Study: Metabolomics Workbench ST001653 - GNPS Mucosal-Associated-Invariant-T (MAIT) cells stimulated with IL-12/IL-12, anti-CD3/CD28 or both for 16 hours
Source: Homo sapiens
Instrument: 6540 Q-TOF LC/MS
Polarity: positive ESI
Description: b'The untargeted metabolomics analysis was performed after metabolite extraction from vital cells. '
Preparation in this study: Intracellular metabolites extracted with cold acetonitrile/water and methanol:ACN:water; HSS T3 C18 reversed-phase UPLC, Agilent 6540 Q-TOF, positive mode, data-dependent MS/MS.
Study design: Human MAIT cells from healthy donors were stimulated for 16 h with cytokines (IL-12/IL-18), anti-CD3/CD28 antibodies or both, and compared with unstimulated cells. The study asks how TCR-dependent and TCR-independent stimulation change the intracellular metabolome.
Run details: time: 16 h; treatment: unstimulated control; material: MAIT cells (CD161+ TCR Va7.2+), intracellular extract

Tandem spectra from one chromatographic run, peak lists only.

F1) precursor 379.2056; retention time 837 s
128.059:100.0%
323.260:94.6%
179.108:77.9%
349.194:58.1%
279.209:54.9%
238.110:48.0%
248.000:44.2%
80.947:42.4%
292.196:33.4%
179.066:33.3%
278.211:31.6%
69.072:30.7%
349.089:24.8%
379.209:23.7%
343.181:20.1%
160.901:14.4%
363.176:14.4%
293.727:13.8%
122.922:11.8%
189.045:10.7%
179.151:10.7%
367.819:10.4%
363.687:9.6%
166.791:9.5%
278.238:8.4%
177.100:8.0%
349.250:7.4%
323.333:5.0%
179.187:4.0%
265.218:3.9%

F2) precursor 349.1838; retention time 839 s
349.185:100.0%
166.090:39.9%
303.110:19.9%
200.859:17.2%
93.028:15.5%
149.009:13.8%
195.061:13.7%
275.129:12.3%
154.045:12.1%
212.097:11.5%
263.124:10.4%
82.945:9.7%
123.041:9.3%
207.034:9.3%
276.061:6.0%
275.154:4.0%
304.828:4.0%
207.053:2.8%
166.136:2.6%
244.922:2.6%
226.179:2.3%
303.158:2.1%
180.066:2.0%
218.234:2.0%
244.108:2.0%
332.202:1.8%
93.056:1.3%
276.100:1.3%

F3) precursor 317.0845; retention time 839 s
109.063:100.0%
84.958:75.0%
155.001:71.5%
243.210:71.2%
259.867:63.5%
280.897:57.0%
186.908:51.6%
169.052:40.1%
230.038:31.2%
284.165:29.1%
164.075:19.4%
105.995:18.2%
259.832:15.6%
70.885:14.2%
181.858:14.1%
287.083:12.1%
307.260:11.9%
279.301:8.4%
248.912:8.1%
169.080:5.4%
164.963:5.3%
109.109:4.7%
84.983:4.6%
155.058:4.6%
230.062:4.5%

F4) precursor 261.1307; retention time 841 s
261.128:100.0%
136.060:17.5%
108.961:13.7%
188.912:13.1%
71.048:9.7%
187.862:8.3%
171.137:3.8%
185.133:3.7%
108.978:3.5%
222.190:2.4%
91.053:2.0%
188.204:1.6%
71.073:1.2%
140.156:0.9%
136.122:0.6%

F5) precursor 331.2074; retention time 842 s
331.208:100.0%
253.224:22.7%
241.826:18.9%
109.100:17.5%
81.067:15.8%
80.947:15.7%
87.026:15.4%
173.129:13.1%
174.148:11.4%
210.186:11.4%
211.184:10.9%
128.106:10.0%
225.129:9.2%
288.157:9.1%
219.173:8.1%
188.915:8.1%
132.008:7.5%
268.172:5.7%
190.774:5.1%
163.994:4.4%
86.989:4.2%
247.887:3.9%
287.307:2.9%
109.130:2.3%
211.214:1.6%
87.086:1.5%
210.224:1.4%
80.976:1.1%
241.888:1.0%

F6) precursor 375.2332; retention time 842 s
375.232:100.0%
90.974:28.9%
312.868:25.5%
137.961:23.6%
62.019:20.1%
303.011:18.8%
94.038:18.2%
275.158:17.5%
295.021:14.7%
136.061:13.8%
110.955:13.8%
237.872:12.7%
297.912:9.4%
357.128:7.8%
293.710:7.4%
268.901:5.8%
112.918:4.9%
359.177:4.4%
359.203:4.3%
295.065:2.4%
110.987:2.3%
338.995:2.1%
288.775:1.9%
62.065:1.9%
303.079:1.7%
275.206:1.7%
268.928:1.5%

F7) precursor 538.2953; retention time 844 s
538.296:100.0%
72.082:3.6%
82.943:3.0%
133.084:2.7%
279.150:2.5%
523.257:2.5%
424.823:2.1%
449.784:1.8%
136.061:1.4%
225.891:1.3%
520.957:1.3%
271.329:1.2%
306.357:1.0%
404.844:0.9%
318.764:0.7%
222.121:0.7%
535.760:0.6%
482.948:0.6%
429.013:0.6%

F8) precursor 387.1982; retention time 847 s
387.197:100.0%
106.947:16.2%
358.148:12.3%
271.915:11.1%
327.797:11.0%
164.922:10.9%
371.125:7.8%
124.042:7.2%
246.816:5.9%
174.997:5.7%
223.092:5.1%
382.917:4.2%
246.168:4.1%
87.122:3.4%
344.816:2.3%
205.919:2.3%
84.970:2.1%
73.074:1.8%
311.876:1.1%
358.198:0.9%
124.071:0.6%
124.086:0.6%

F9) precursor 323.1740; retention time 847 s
251.160:100.0%
293.173:50.3%
91.054:34.9%
167.059:34.2%
291.153:33.7%
224.911:32.7%
306.173:28.6%
222.183:26.2%
252.168:26.1%
275.162:21.6%
305.840:12.5%
280.148:12.2%
233.064:10.9%
235.125:8.7%
233.986:8.6%
118.875:8.1%
293.731:7.1%
124.042:6.9%
306.223:6.1%
278.842:6.1%
292.351:5.9%
292.840:5.9%
233.080:5.6%
251.229:4.1%
287.306:3.6%
93.121:3.6%
264.163:3.3%
138.066:2.8%
306.243:2.8%
291.045:2.8%
280.180:2.8%
216.122:2.6%
224.957:2.6%
265.145:2.4%

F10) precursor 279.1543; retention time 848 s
80.948:100.0%
145.017:74.7%
152.999:56.3%
144.994:49.0%
216.929:32.0%
218.114:28.2%
209.079:23.8%
149.059:17.8%
138.971:14.2%
150.165:8.5%
165.119:7.9%
153.028:5.8%
80.983:5.8%
234.246:5.5%
234.260:5.1%
80.999:4.6%
145.059:4.4%
145.086:2.7%
186.188:2.2%

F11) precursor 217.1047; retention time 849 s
101.058:100.0%
67.054:95.1%
128.142:94.3%
173.077:91.2%
82.944:78.4%
125.029:71.7%
96.912:65.6%
136.930:56.9%
128.173:13.5%
101.087:8.0%

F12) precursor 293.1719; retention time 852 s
90.977:100.0%
107.072:70.2%
293.168:51.5%
185.045:43.1%
191.072:37.8%
153.126:34.0%
258.906:31.5%
100.079:30.5%
264.151:30.0%
236.877:29.5%
222.180:26.4%
69.071:24.1%
173.108:22.0%
114.054:20.9%
235.968:17.1%
191.859:13.2%
84.961:13.1%
248.158:12.2%
197.982:10.4%
219.908:9.5%
139.035:8.5%
191.878:4.9%
236.133:3.8%
222.221:3.3%
91.027:3.2%
185.102:2.5%
236.920:2.1%
258.958:2.0%
236.015:1.8%
218.790:1.8%
107.141:1.5%
248.194:1.5%
191.142:1.4%
191.127:1.4%

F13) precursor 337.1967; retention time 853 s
137.095:100.0%
337.197:92.9%
219.893:68.0%
142.937:62.5%
80.946:52.2%
279.116:47.7%
186.080:39.9%
150.100:36.2%
209.011:35.9%
261.799:35.3%
205.078:34.1%
239.915:32.3%
252.913:30.5%
245.854:27.0%
321.324:25.5%
293.168:19.6%
261.816:14.3%
200.163:11.5%
205.100:10.4%
321.347:9.9%
165.085:8.8%
137.143:8.5%
121.027:4.8%
255.749:4.5%
137.172:4.0%
279.160:3.0%
186.117:2.6%
80.971:2.5%
165.121:2.5%

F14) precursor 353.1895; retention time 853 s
353.189:100.0%
168.073:54.1%
97.064:52.3%
276.214:39.7%
125.095:34.6%
181.106:34.6%
136.048:29.8%
122.063:27.0%
321.200:25.3%
325.133:23.3%
82.027:22.7%
325.197:21.7%
338.222:20.7%
82.943:19.5%
262.945:12.9%
112.079:12.4%
82.952:10.9%
263.157:9.1%
252.189:8.6%
216.127:8.1%
247.295:8.0%
168.118:5.4%
112.046:4.0%
122.103:4.0%
336.381:3.2%
125.150:2.9%
338.264:2.3%
276.274:2.0%
122.121:2.0%
325.255:1.8%
82.058:1.7%
97.117:1.4%
186.001:1.4%

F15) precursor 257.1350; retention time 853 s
80.947:100.0%
198.930:54.4%
174.876:21.9%
242.064:18.3%
244.824:17.4%
76.995:16.0%
82.952:9.1%
244.846:5.1%
162.811:5.0%
232.289:2.8%
252.857:2.3%
149.195:2.2%

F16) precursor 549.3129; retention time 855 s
133.085:100.0%
89.059:85.8%
518.010:74.5%
437.819:65.3%
389.194:59.3%
288.922:57.7%
216.927:54.0%
114.973:53.1%
379.849:51.7%
207.060:44.1%
533.572:43.5%
276.940:42.2%
383.849:38.4%
452.822:37.7%
309.190:36.8%
462.842:34.6%
523.256:34.1%
488.762:33.8%
205.185:25.7%
533.266:23.6%
512.614:23.0%
532.969:17.0%
441.940:15.8%
326.389:15.5%
152.931:14.4%
491.946:14.1%
305.142:13.0%
354.052:11.0%
512.569:10.1%
205.080:9.8%
493.071:9.3%
363.236:8.5%
378.895:8.0%

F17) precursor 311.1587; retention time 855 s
91.054:100.0%
97.992:98.7%
247.176:49.9%
89.057:44.8%
167.018:36.3%
136.925:32.6%
225.107:27.9%
189.092:21.9%
272.881:20.5%
156.990:10.9%
224.081:9.7%
264.213:8.3%
117.160:6.8%
91.096:6.5%
98.030:5.5%
98.044:3.8%
98.072:2.7%
247.231:2.3%

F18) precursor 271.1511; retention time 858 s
84.959:100.0%
198.089:39.3%
92.966:36.9%
90.977:36.5%
221.113:27.1%
208.886:25.5%
183.077:25.2%
124.035:23.1%
224.909:18.3%
271.148:17.6%
80.947:17.4%
131.082:15.6%
207.074:10.7%
217.059:7.6%
224.926:6.8%
84.999:6.6%
182.953:6.2%
183.104:4.6%
124.058:3.7%
170.114:3.6%
242.136:2.9%
198.170:2.8%
93.005:2.5%
267.145:2.4%
131.114:2.1%
91.010:1.9%
110.081:1.3%
208.943:1.3%

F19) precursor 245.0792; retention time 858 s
202.084:100.0%
80.945:83.6%
85.064:57.7%
183.076:54.1%
123.113:51.8%
70.072:34.7%
141.119:14.2%
202.118:12.8%
158.120:11.1%
202.142:5.4%
123.154:4.0%
85.097:3.4%

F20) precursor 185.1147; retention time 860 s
84.960:100.0%
170.157:92.3%
98.960:78.5%
60.939:69.1%
130.159:68.4%
87.024:45.4%
99.967:28.6%
96.960:28.2%
85.085:25.5%
87.042:8.7%
170.209:6.6%
109.141:5.8%
86.120:4.9%
100.872:4.7%
98.997:3.3%
87.064:3.0%
99.105:2.5%
101.089:2.5%
78.052:2.1%

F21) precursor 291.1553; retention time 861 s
291.154:100.0%
275.158:80.0%
142.118:52.9%
171.112:50.6%
273.228:45.1%
176.068:37.9%
274.212:36.4%
160.129:26.8%
135.039:24.6%
196.100:24.2%
204.103:15.6%
233.793:13.3%
262.283:6.3%
233.193:5.6%
142.144:4.9%
220.109:4.9%
273.276:4.1%
171.153:4.1%
204.133:3.3%

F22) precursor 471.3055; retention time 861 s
471.304:100.0%
371.216:57.6%
162.077:55.7%
123.117:42.0%
331.186:39.3%
332.184:37.0%
439.165:36.9%
199.132:33.5%
337.049:33.3%
64.977:26.7%
442.792:26.2%
137.058:24.1%
327.010:24.0%
258.069:23.8%
324.211:21.0%
458.223:21.0%
356.893:17.7%
394.851:17.4%
395.056:17.3%
273.103:15.4%
455.100:14.4%
176.036:12.9%
223.129:12.1%
455.188:12.0%
351.373:11.6%
292.117:11.6%
295.767:10.8%
63.048:9.6%
149.053:8.5%
83.076:7.1%
359.091:6.5%
427.353:6.4%
367.660:4.9%
359.883:4.6%
371.280:4.5%

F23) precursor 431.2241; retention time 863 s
431.224:100.0%
133.025:16.8%
173.079:12.3%
349.154:10.1%
361.067:9.1%
363.894:9.0%
90.977:5.8%
141.109:5.6%
241.044:5.0%
208.937:4.9%
350.702:4.6%
385.792:3.2%
417.130:3.2%
180.104:2.9%
333.967:2.9%
313.087:2.4%
262.189:2.2%
385.818:1.5%
375.364:1.5%
396.246:1.4%
96.918:1.2%
133.091:1.0%
403.187:1.0%
173.127:0.8%
305.282:0.7%
245.199:0.6%

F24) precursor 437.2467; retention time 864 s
437.248:100.0%
114.061:38.8%
323.142:31.4%
280.062:24.9%
74.057:20.2%
298.160:19.5%
419.197:19.1%
276.165:17.0%
214.082:16.7%
164.920:15.0%
360.814:14.5%
321.168:14.4%
351.216:13.3%
346.146:13.1%
419.172:12.6%
161.094:11.6%
405.226:11.4%
257.055:11.2%
336.966:9.9%
149.132:9.4%
74.066:9.0%
325.125:8.9%
293.097:8.7%
378.449:8.2%
401.096:7.5%
378.786:6.2%
347.199:6.0%
274.030:6.0%
84.085:5.0%
271.989:4.6%
362.196:4.6%
219.057:4.4%
313.797:4.3%
422.265:4.2%
393.249:4.1%
270.926:3.5%

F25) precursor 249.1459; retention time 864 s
144.907:100.0%
206.101:67.2%
193.101:65.1%
164.107:64.0%
80.947:57.4%
206.191:54.0%
211.062:35.9%
84.958:26.4%
211.770:25.8%
166.185:23.4%
193.159:16.8%
219.175:14.7%
178.794:12.6%
159.890:10.3%
86.010:8.9%
219.191:8.3%
144.961:4.0%

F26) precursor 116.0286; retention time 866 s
60.985:100.0%
70.064:72.7%
103.102:16.6%
61.020:12.1%

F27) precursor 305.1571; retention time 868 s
305.157:100.0%
275.163:12.5%
211.066:10.6%
244.222:6.6%
274.131:6.4%
186.181:5.0%
289.136:5.0%
249.124:4.3%
82.031:3.8%
224.118:2.1%
121.032:1.3%
211.108:1.0%
275.229:0.6%
102.124:0.6%

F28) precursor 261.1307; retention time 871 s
261.131:100.0%
227.070:22.5%
157.896:21.4%
219.183:20.5%
151.922:15.2%
101.035:14.1%
147.116:12.1%
243.065:11.9%
177.062:8.8%
243.113:7.6%
230.923:6.7%
249.006:4.3%
153.179:2.6%
219.217:2.3%
157.930:2.2%
88.099:2.0%
101.064:1.9%
147.142:1.4%
219.248:1.4%
151.976:1.0%

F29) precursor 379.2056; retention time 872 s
126.053:100.0%
265.876:82.1%
379.211:75.4%
266.041:65.6%
223.090:41.3%
316.812:26.7%
279.080:16.4%
276.911:15.8%
307.932:13.6%
278.320:13.5%
221.054:8.7%
266.084:7.1%
350.155:7.0%
224.930:4.9%
363.210:4.9%
266.117:3.8%
223.128:3.3%

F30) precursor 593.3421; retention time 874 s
136.057:100.0%
407.841:62.7%
560.907:43.8%
534.785:42.6%
494.372:37.2%
89.058:32.4%
451.801:31.2%
424.824:29.4%
569.304:29.1%
216.919:27.8%
425.853:27.8%
390.821:26.3%
89.071:25.6%
458.964:24.6%
314.943:24.5%
558.664:23.5%
575.602:18.9%
385.885:18.0%
577.892:16.6%
543.903:15.1%
486.013:13.2%
309.067:13.0%
465.742:13.0%
124.128:10.6%
500.354:9.4%
496.764:7.4%
524.776:6.5%
548.948:6.3%
351.977:6.3%
400.356:5.8%
390.855:5.7%
309.087:5.0%
136.110:4.7%
205.042:4.2%
352.228:3.6%
407.901:3.3%

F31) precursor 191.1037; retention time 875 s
84.960:100.0%
152.988:60.9%
65.038:58.9%
105.964:35.3%
83.015:32.0%
109.098:25.7%
85.922:24.4%
135.047:21.0%
138.058:15.4%
86.025:12.8%
109.123:5.1%
135.837:4.4%

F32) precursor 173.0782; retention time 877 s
97.963:100.0%
101.939:96.0%
160.100:92.5%
88.013:79.2%
96.961:70.7%
90.901:68.9%
73.937:64.0%
69.033:43.2%
72.937:41.4%
146.953:20.2%
101.961:13.2%
72.962:6.6%
98.016:6.1%
101.989:5.3%
88.044:3.5%

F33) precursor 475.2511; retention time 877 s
475.251:100.0%
136.059:13.7%
438.811:13.0%
133.085:12.2%
254.135:8.8%
339.159:8.1%
359.177:7.6%
280.887:7.2%
276.898:4.6%
430.198:4.6%
330.842:4.5%
391.199:4.4%
414.757:4.2%
135.001:3.4%
271.290:3.3%
419.201:3.0%
287.277:2.9%
90.976:2.7%
408.836:2.4%
445.795:2.3%
202.954:2.1%
418.652:2.1%
287.722:1.6%
271.886:1.6%
254.210:1.4%

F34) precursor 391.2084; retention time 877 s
391.206:100.0%
330.798:71.9%
99.042:64.5%
123.041:49.5%
185.130:47.2%
349.190:45.6%
218.953:43.7%
208.087:42.7%
319.191:37.0%
80.947:32.6%
374.193:32.6%
347.182:31.8%
129.984:30.5%
303.154:28.2%
147.039:26.3%
219.016:25.8%
84.081:23.6%
265.176:22.1%
386.783:20.7%
361.186:17.4%
375.209:14.0%
140.955:13.2%
261.788:12.4%
247.107:12.2%
223.101:10.4%
277.139:10.3%
208.114:8.9%
382.947:6.6%
330.866:5.5%
373.196:5.0%
84.097:4.6%
316.123:4.2%
303.194:3.8%

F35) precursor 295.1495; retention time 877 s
90.975:100.0%
237.204:38.0%
295.153:36.3%
199.988:35.7%
209.116:28.0%
111.077:26.0%
80.023:23.6%
169.014:22.6%
84.962:21.1%
214.825:20.5%
263.157:18.6%
264.830:17.7%
235.130:17.4%
123.079:14.8%
218.882:13.6%
237.112:11.0%
62.009:7.1%
126.906:5.3%
237.247:4.3%
214.857:4.0%
233.124:3.8%
111.098:3.5%
111.113:3.0%
80.047:1.6%
169.086:1.4%
91.016:1.2%

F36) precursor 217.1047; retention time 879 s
217.103:100.0%
84.957:25.4%
96.956:23.0%
99.961:23.0%
130.955:17.5%
201.120:15.4%
158.982:13.5%
114.970:13.0%
180.893:7.2%
98.037:5.1%
86.067:2.1%

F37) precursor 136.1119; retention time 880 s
136.113:100.0%
121.088:37.4%
96.938:19.4%
80.924:3.4%
121.132:2.5%
121.151:2.4%

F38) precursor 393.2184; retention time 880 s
393.222:100.0%
90.976:75.8%
263.122:44.8%
123.041:43.1%
280.058:36.4%
339.790:25.9%
175.071:25.3%
239.148:24.3%
217.119:22.9%
141.988:22.4%
335.183:19.3%
293.169:19.2%
80.022:18.4%
377.192:18.3%
235.126:15.0%
175.869:9.9%
168.096:9.3%
277.179:5.5%
211.180:4.7%
333.173:4.6%
222.834:3.4%
175.110:3.4%
211.198:3.2%
123.079:2.9%
239.196:2.5%
91.020:2.3%
142.026:1.9%
263.195:1.8%
280.133:1.4%
217.171:1.4%
175.147:1.1%

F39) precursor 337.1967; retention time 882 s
337.197:100.0%
293.130:11.7%
147.114:11.1%
252.115:11.0%
183.101:8.5%
308.183:7.4%
195.063:6.0%
280.942:5.9%
135.119:5.5%
307.933:3.3%
125.018:3.2%
280.123:2.4%
251.212:2.4%
216.219:2.0%
280.963:1.7%
83.083:1.7%
203.142:1.5%
275.156:1.4%
285.787:1.3%
319.199:1.1%
205.804:1.0%
254.032:0.9%
319.182:0.9%
183.146:0.8%

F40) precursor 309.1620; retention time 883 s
309.165:100.0%
181.087:80.6%
130.998:66.8%
264.159:48.8%
116.072:46.8%
212.929:35.6%
165.087:34.5%
222.996:32.2%
222.891:30.8%
170.941:29.3%
123.041:27.0%
153.053:23.3%
244.238:21.1%
243.086:20.2%
109.148:17.8%
279.154:17.3%
142.936:15.5%
279.953:14.5%
288.728:13.3%
283.855:13.0%
279.290:10.1%
136.887:7.5%
181.125:6.9%
210.800:6.9%
170.968:6.8%
93.070:6.5%
109.890:4.2%
